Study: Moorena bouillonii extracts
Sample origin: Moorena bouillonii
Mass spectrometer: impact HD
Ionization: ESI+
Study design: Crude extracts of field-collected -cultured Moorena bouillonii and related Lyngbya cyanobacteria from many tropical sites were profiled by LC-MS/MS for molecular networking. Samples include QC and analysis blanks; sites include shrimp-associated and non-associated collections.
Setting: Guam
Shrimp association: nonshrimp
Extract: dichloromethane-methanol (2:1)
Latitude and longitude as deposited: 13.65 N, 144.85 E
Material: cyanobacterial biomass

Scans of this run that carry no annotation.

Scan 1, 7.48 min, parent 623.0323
[269.9227, 5.0];[287.9354, 3.7];[289.9314, 6.6];[290.9156, 4.2];[291.9271, 4.0]
[311.9348, 3.7];[331.9434, 9.7];[351.9513, 8.6];[373.9568, 4.2];[393.9635, 20.8]
[395.9583, 4.0];[411.9747, 3.6];[413.9696, 14.3];[415.9659, 14.8];[455.9828, 16.7]
[457.9789, 5.5];[475.9902, 19.8];[477.9859, 34.2];[478.9825, 4.1];[540.0042, 93.1]
[541.0067, 9.6];[558.0158, 27.9];[623.0326, 100.0]

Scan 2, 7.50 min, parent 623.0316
[125.9652, 3.8];[269.9238, 3.9];[289.9313, 7.9];[290.9143, 4.6];[291.9259, 4.1]
[329.9506, 4.1];[331.9439, 12.0];[351.9509, 8.6];[353.9474, 4.2];[393.9637, 20.9]
[395.9610, 4.7];[413.9707, 13.8];[415.9658, 14.7];[455.9824, 19.8];[457.9805, 5.5]
[475.9893, 20.8];[477.9856, 40.8];[478.9862, 3.8];[540.0040, 98.5];[541.0056, 10.8]
[558.0156, 30.6];[623.0322, 100.0]

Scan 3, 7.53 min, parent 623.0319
[269.9239, 4.3];[287.9344, 4.3];[289.9301, 5.6];[291.9285, 4.1];[329.9468, 3.9]
[331.9434, 10.9];[351.9517, 8.8];[353.9463, 5.4];[393.9629, 20.9];[413.9717, 11.4]
[415.9665, 12.3];[455.9832, 18.5];[457.9777, 5.1];[475.9899, 19.6];[477.9855, 35.7]
[478.9807, 3.6];[540.0040, 92.1];[541.0071, 9.0];[558.0142, 30.2];[623.0320, 100.0]

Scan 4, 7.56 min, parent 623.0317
[269.9248, 5.6];[287.9336, 4.3];[289.9298, 5.3];[290.9151, 3.8];[291.9276, 3.9]
[311.9351, 4.3];[329.9493, 5.3];[331.9456, 12.6];[351.9518, 6.6];[353.9451, 4.6]
[373.9553, 6.3];[393.9633, 22.9];[413.9706, 15.1];[415.9666, 12.4];[455.9834, 20.8]
[457.9789, 7.4];[475.9894, 21.6];[477.9858, 34.1];[478.9868, 4.4];[540.0040, 97.7]
[541.0068, 11.8];[558.0165, 30.2];[559.0168, 3.9];[623.0329, 100.0]

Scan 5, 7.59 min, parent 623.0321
[125.9650, 3.7];[269.9242, 3.7];[289.9313, 5.6];[290.9149, 3.8];[329.9474, 3.7]
[331.9424, 9.8];[333.9431, 3.4];[351.9510, 5.7];[353.9458, 4.0];[373.9570, 4.2]
[393.9632, 20.1];[395.9605, 3.7];[413.9699, 11.2];[415.9651, 12.6];[455.9827, 15.5]
[457.9792, 4.7];[475.9893, 19.8];[477.9861, 36.1];[478.9832, 4.2];[540.0042, 78.7]
[541.0058, 8.6];[558.0157, 26.3];[623.0317, 100.0]

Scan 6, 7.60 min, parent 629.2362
[95.0553, 3.7];[167.9726, 68.8];[168.9735, 8.4];[169.9661, 4.8];[223.0483, 5.4]
[284.9975, 5.3];[330.2597, 3.4];[355.0626, 15.8];[356.0629, 3.7];[359.0222, 4.5]
[370.3304, 3.2];[462.1989, 3.2];[462.2451, 100.0];[463.2505, 30.2];[464.2410, 10.9]
[626.0306, 4.6];[626.4808, 5.1];[627.4375, 4.9];[627.4924, 24.5]

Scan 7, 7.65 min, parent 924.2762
[167.0366, 4.9];[223.0462, 16.1];[224.0497, 4.8];[225.0299, 7.2];[239.0801, 6.0]
[281.0396, 9.9];[284.9966, 15.9];[297.0723, 15.0];[299.0506, 33.8];[300.0511, 14.8]
[341.0086, 9.4];[355.0610, 100.0];[356.0629, 30.3];[357.0594, 18.2];[359.0197, 37.6]
[360.0180, 10.7];[361.0151, 6.8];[362.0201, 4.4];[371.0916, 40.3];[372.0930, 19.3]
[373.0804, 10.8];[374.0916, 5.0];[415.0327, 4.7];[429.0835, 36.4];[430.0807, 13.8]
[431.0836, 8.8];[445.1144, 12.5];[446.1118, 8.0]

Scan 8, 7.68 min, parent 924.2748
[149.0220, 8.2];[167.0333, 7.5];[223.0456, 19.2];[225.0248, 10.3];[239.0803, 13.1]
[266.9840, 7.2];[281.0384, 11.7];[284.9975, 11.7];[297.0704, 8.8];[299.0506, 41.1]
[300.0492, 11.1];[341.0138, 5.5];[355.0612, 100.0];[356.0619, 33.6];[357.0597, 18.4]
[358.0580, 5.8];[359.0205, 47.8];[360.0169, 5.2];[361.0233, 6.1];[371.0931, 58.3]
[372.0911, 12.8];[373.0905, 11.9];[415.0305, 4.9];[429.0812, 36.7];[430.0849, 14.1]
[431.0794, 7.3];[445.1165, 12.6];[503.1007, 7.6]

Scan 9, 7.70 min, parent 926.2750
[167.0347, 6.8];[223.0472, 14.3];[224.0460, 4.8];[225.0310, 4.9];[281.0357, 7.2]
[284.9941, 7.8];[297.0732, 7.1];[299.0498, 37.5];[300.0529, 10.1];[301.0480, 5.8]
[341.0110, 5.0];[355.0632, 100.0];[356.0612, 26.2];[357.0594, 24.8];[358.0599, 5.9]
[359.0207, 30.7];[360.0225, 8.4];[361.0204, 10.4];[371.0947, 45.0];[372.0966, 11.5]
[373.0736, 7.3];[375.0852, 6.2];[415.0313, 8.7];[429.0813, 27.1];[430.0831, 8.6]
[431.0774, 7.5];[445.1099, 10.6];[446.1166, 5.2]

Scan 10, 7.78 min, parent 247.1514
[83.0306, 3.2];[107.0321, 2.9];[124.0606, 100.0];[125.0626, 10.9];[148.0634, 26.1]
[163.0713, 2.6];[165.0915, 6.3];[189.0939, 3.7]

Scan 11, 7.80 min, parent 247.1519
[107.0329, 4.9];[124.0606, 100.0];[125.0636, 8.1];[148.0641, 32.9];[165.0901, 10.0]
[189.0952, 2.7];[206.1240, 3.0]

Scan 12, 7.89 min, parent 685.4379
[683.4550, 0.5];[685.4373, 100.0]

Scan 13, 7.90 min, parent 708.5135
[90.0613, 6.5];[117.0419, 3.1];[439.2015, 19.4];[440.1992, 8.6];[495.2619, 100.0]
[496.2680, 31.7];[497.2732, 8.5];[551.3272, 99.3];[552.3316, 32.0];[553.3393, 9.9]
[607.3911, 90.4];[608.3941, 37.0];[609.4000, 8.9];[663.4564, 66.6];[664.4585, 29.7]
[665.4630, 10.1];[687.4810, 3.1];[705.4925, 4.5];[705.6931, 3.0];[706.6302, 4.5]

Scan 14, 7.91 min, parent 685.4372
[685.4376, 100.0]

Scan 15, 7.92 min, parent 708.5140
[383.1294, 3.6];[439.1971, 12.7];[440.2072, 3.0];[495.2636, 99.0];[496.2648, 28.6]
[497.2670, 2.8];[551.3256, 100.0];[552.3304, 39.8];[553.3334, 12.5];[607.3931, 95.3]
[608.3952, 43.2];[609.4005, 8.3];[663.4572, 95.1];[664.4550, 46.3];[665.4551, 7.3]
[706.4828, 2.7];[706.5338, 2.7];[706.6620, 6.3]

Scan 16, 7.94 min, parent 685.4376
[685.4374, 100.0]

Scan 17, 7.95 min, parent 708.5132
[90.0601, 5.1];[383.1333, 2.0];[439.2003, 15.3];[440.2016, 6.3];[495.2632, 88.0]
[496.2673, 26.7];[497.2694, 5.0];[551.3273, 100.0];[552.3298, 35.3];[553.3301, 7.1]
[607.3901, 94.3];[608.3938, 43.0];[609.3994, 12.4];[610.4113, 2.5];[663.4543, 68.9]
[664.4584, 39.9];[665.4586, 12.7];[705.6406, 2.6];[706.4827, 2.3];[706.6488, 2.1]
[708.5041, 2.2]

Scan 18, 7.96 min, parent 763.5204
[101.0420, 100.0];[102.0452, 9.4];[105.0426, 3.4];[607.3917, 4.6];[663.4526, 4.7]
[664.4661, 3.5];[760.6963, 12.7];[761.5359, 3.5];[761.6975, 14.9]

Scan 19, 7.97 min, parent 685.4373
[685.4374, 100.0]

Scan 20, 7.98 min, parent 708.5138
[117.0428, 1.4];[363.1620, 1.5];[383.1307, 1.6];[439.1990, 18.6];[440.2046, 5.0]
[441.2007, 1.4];[495.2614, 93.8];[496.2661, 29.7];[497.2683, 4.3];[498.2779, 1.8]
[551.3269, 100.0];[552.3311, 48.9];[553.3314, 7.7];[554.3398, 1.6];[607.3932, 89.1]
[608.3951, 42.7];[609.4039, 11.1];[663.4549, 76.6];[664.4561, 41.0];[665.4594, 6.8]
[688.4797, 2.5];[705.5365, 1.4];[705.6330, 2.9];[706.4966, 2.1];[708.5085, 1.9]

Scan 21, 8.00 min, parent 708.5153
[90.0617, 1.4];[383.1285, 1.7];[439.1973, 15.1];[440.1987, 3.5];[453.2927, 2.3]
[495.1843, 1.0];[495.2622, 82.9];[496.2674, 26.4];[497.2684, 3.4];[551.3273, 100.0]
[552.3315, 37.9];[553.3311, 5.3];[607.3904, 90.4];[608.3970, 38.9];[609.3998, 7.0]
[610.3982, 1.1];[663.4551, 60.5];[664.4560, 32.4];[665.4602, 7.4];[705.5164, 1.1]
[705.6185, 1.1];[708.5206, 2.3]

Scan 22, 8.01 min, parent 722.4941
[439.1991, 2.8];[495.2638, 15.0];[496.2659, 6.0];[551.3276, 15.7];[552.3300, 6.2]
[553.3348, 1.2];[607.3932, 13.5];[608.3936, 5.3];[609.3967, 1.1];[663.4559, 8.4]
[664.4570, 4.2];[685.4376, 100.0];[686.4407, 30.6];[687.4479, 1.5];[703.4474, 1.5]

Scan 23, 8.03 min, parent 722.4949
[439.1965, 2.4];[495.2630, 13.7];[496.2676, 4.6];[551.3281, 16.0];[552.3314, 5.5]
[553.3313, 1.4];[607.3920, 14.4];[608.3938, 5.7];[609.3978, 1.7];[663.4520, 6.5]
[664.4594, 4.0];[685.4374, 100.0];[686.4402, 29.9];[687.4502, 1.2];[703.4500, 1.1]

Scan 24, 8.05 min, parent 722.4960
[439.1971, 2.8];[495.2631, 15.1];[496.2666, 4.3];[551.3278, 13.2];[552.3322, 5.2]
[607.3920, 12.8];[608.3896, 4.5];[609.3981, 1.1];[663.4554, 8.5];[664.4623, 3.9]
[685.4379, 100.0];[686.4411, 29.5];[687.4427, 1.8];[703.4495, 1.3]

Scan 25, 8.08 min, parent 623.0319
[204.9562, 4.1];[269.9251, 5.0];[287.9373, 5.7];[289.9293, 5.6];[290.9144, 5.1]
[291.9269, 4.5];[311.9361, 4.2];[329.9536, 4.4];[331.9445, 14.5];[333.9380, 4.3]
[349.9530, 4.1];[351.9515, 7.3];[352.9383, 4.2];[353.9507, 4.4];[373.9583, 4.9]
[393.9643, 24.1];[395.9573, 4.0];[413.9692, 15.0];[415.9679, 15.1];[455.9820, 18.8]
[457.9818, 8.2];[475.9919, 18.7];[477.9861, 34.6];[478.9819, 4.5];[540.0041, 100.0]
[541.0082, 8.9];[558.0134, 31.1];[623.0298, 96.8]

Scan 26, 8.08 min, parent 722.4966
[439.1910, 2.8];[495.2636, 12.2];[496.2692, 3.6];[551.3258, 13.1];[552.3287, 5.6]
[607.3918, 10.7];[608.3990, 6.5];[609.3947, 1.8];[663.4583, 6.3];[664.4554, 3.6]
[685.3448, 1.1];[685.4389, 100.0];[686.4388, 33.5];[687.4457, 1.3];[703.4445, 1.0]
[718.6616, 1.1];[719.5389, 1.1];[719.6588, 1.9];[720.6647, 1.8]

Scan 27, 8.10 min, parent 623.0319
[204.9560, 3.9];[245.9184, 4.1];[269.9240, 5.4];[274.9199, 3.9];[287.9366, 4.0]
[289.9322, 7.6];[290.9142, 6.0];[291.9250, 5.9];[329.9458, 4.2];[331.9434, 11.5]
[333.9401, 6.7];[351.9517, 10.4];[354.9294, 4.2];[371.9587, 3.8];[373.9564, 4.0]
[393.9636, 17.0];[413.9690, 13.6];[415.9652, 11.7];[455.9827, 18.6];[457.9845, 7.6]
[475.9899, 20.2];[477.9849, 37.6];[540.0047, 100.0];[541.0067, 9.1];[558.0125, 31.3]
[623.0311, 99.7]

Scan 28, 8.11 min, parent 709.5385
[90.0619, 0.7];[439.1936, 0.8];[440.1905, 0.9];[453.2939, 5.7];[454.3006, 1.2]
[495.2632, 3.5];[496.2574, 1.3];[551.3234, 4.2];[552.3289, 2.5];[597.4460, 1.1]
[607.3888, 5.0];[608.4023, 1.6];[663.4496, 3.2];[664.4549, 1.9];[665.4597, 1.1]
[707.1796, 0.9];[707.3521, 0.8];[707.4740, 0.7];[709.5394, 100.0]

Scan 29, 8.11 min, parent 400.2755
[235.1118, 4.1];[400.2744, 100.0]

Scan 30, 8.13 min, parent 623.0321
[269.9229, 4.3];[287.9340, 4.1];[289.9311, 5.6];[290.9122, 3.5];[291.9293, 4.5]
[309.9420, 4.6];[311.9377, 4.4];[329.9456, 5.5];[331.9434, 12.0];[333.9404, 5.1]
[351.9518, 8.2];[353.9494, 3.5];[373.9562, 3.4];[391.9676, 3.6];[393.9635, 20.9]
[395.9679, 3.7];[413.9700, 15.3];[415.9653, 13.6];[455.9820, 19.9];[457.9820, 4.3]
[475.9883, 20.5];[477.9857, 30.9];[478.9840, 4.7];[540.0036, 100.0];[541.0060, 12.5]
[558.0150, 34.5];[559.0186, 3.8];[623.0315, 88.5]
